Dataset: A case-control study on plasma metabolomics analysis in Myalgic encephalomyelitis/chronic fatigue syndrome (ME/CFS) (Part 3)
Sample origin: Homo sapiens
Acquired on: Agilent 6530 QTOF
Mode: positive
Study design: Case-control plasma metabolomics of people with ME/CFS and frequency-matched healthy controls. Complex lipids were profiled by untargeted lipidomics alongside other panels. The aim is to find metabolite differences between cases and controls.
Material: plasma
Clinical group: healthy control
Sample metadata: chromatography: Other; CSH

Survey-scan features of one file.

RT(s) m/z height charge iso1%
707 368.275 5.6e3 - -
707 972.894 3.5e3 1 76
707 1431.355 3.5e3 - -
707 961.851 3.0e3 - -
707 920.862 3.0e3 - -
707 853.800 2.5e3 - -
707 1433.361 2.3e3 - -
708 323.195 2.5e3 - -
708 908.862 9.1e3 - -
708 187.060 4.8e3 - -
708 979.941 3.9e3 - -
708 440.215 2.6e3 - -
708 450.350 2.5e3 - -
708 910.874 2.3e3 - -
709 302.143 4.7e3 - -
709 195.121 3.8e3 - -
709 551.927 4.3e3 - -
709 167.152 2.4e3 - -
709 283.262 2.3e3 - -
709 239.150 2.3e3 - -
710 752.567 3.1e3 - -
710 338.091 2.8e3 - -
710 435.321 4.6e3 - -
710 236.169 4.4e3 - -
711 909.867 6.1e3 - -
711 140.903 3.4e3 - -
711 524.883 2.5e3 - -
711 545.927 2.4e3 - -
712 934.879 9.8e3 1 88
712 1004.951 7.5e3 1 56
712 978.941 4.8e3 - -
712 1018.967 4.7e3 1 72
712 992.948 3.6e3 1 60
712 426.202 3.3e3 - -
712 1071.003 2.7e3 1 72
712 536.908 2.5e3 - -
712 986.909 8.2e3 1 88
712 1030.970 8.1e3 1 78
712 1044.982 5.4e3 1 83
713 1056.986 4.2e3 1 80
713 797.794 3.2e3 - -
713 258.101 2.7e3 - -
713 748.037 2.6e3 - -
713 766.574 2.7e3 - -
713 545.933 2.3e3 - -
714 159.028 3.1e3 - -
714 136.068 3.1e3 - -
715 156.113 6.5e3 - -
715 413.266 5.8e3 - -
716 751.561 1.1e4 - -
716 560.947 2.8e3 - -
716 275.277 2.3e3 - -
716 974.912 3.4e3 1 77
716 948.892 3.0e3 1 90
716 338.092 2.5e3 - -
717 752.723 6.3e3 - -
717 254.241 4.1e3 - -
717 254.823 3.8e3 - -
717 822.796 3.0e3 - -
717 518.885 2.4e3 - -
717 781.760 2.3e3 - -
717 165.113 2.3e3 - -
717 836.818 3.3e3 - -
717 450.355 2.7e3 - -
717 961.835 2.4e3 - -
718 256.820 4.3e3 - -
718 533.905 3.7e3 1 47
718 236.168 3.3e3 - -
718 506.416 2.6e3 - -
718 593.960 2.8e3 - -
718 924.011 2.5e3 - -
719 548.927 3.8e3 - -
719 544.920 2.8e3 - -
719 314.777 2.5e3 - -
719 268.260 2.3e3 - -
719 136.068 2.3e3 - -
719 962.907 9.8e3 1 64
719 199.172 3.7e3 - -
719 1073.015 3.5e3 - -
719 1047.000 3.2e3 1 104
719 1006.967 2.8e3 1 85
719 1015.948 2.7e3 - -
719 1086.016 2.4e3 - -
720 1058.997 6.7e3 1 80
720 936.894 5.7e3 1 52
720 1033.984 4.3e3 - -
720 302.146 4.1e3 - -
720 269.254 3.2e3 - -
720 1092.915 2.9e3 - -
720 195.126 2.7e3 - -
720 350.305 2.7e3 - -
720 390.284 2.6e3 - -
720 275.276 2.5e3 - -
720 1014.949 2.4e3 - -
720 773.790 2.9e3 - -
721 772.788 3.0e3 - -
721 242.122 3.0e3 - -
721 524.877 2.7e3 - -
721 465.381 2.3e3 - -
722 140.133 2.7e3 - -
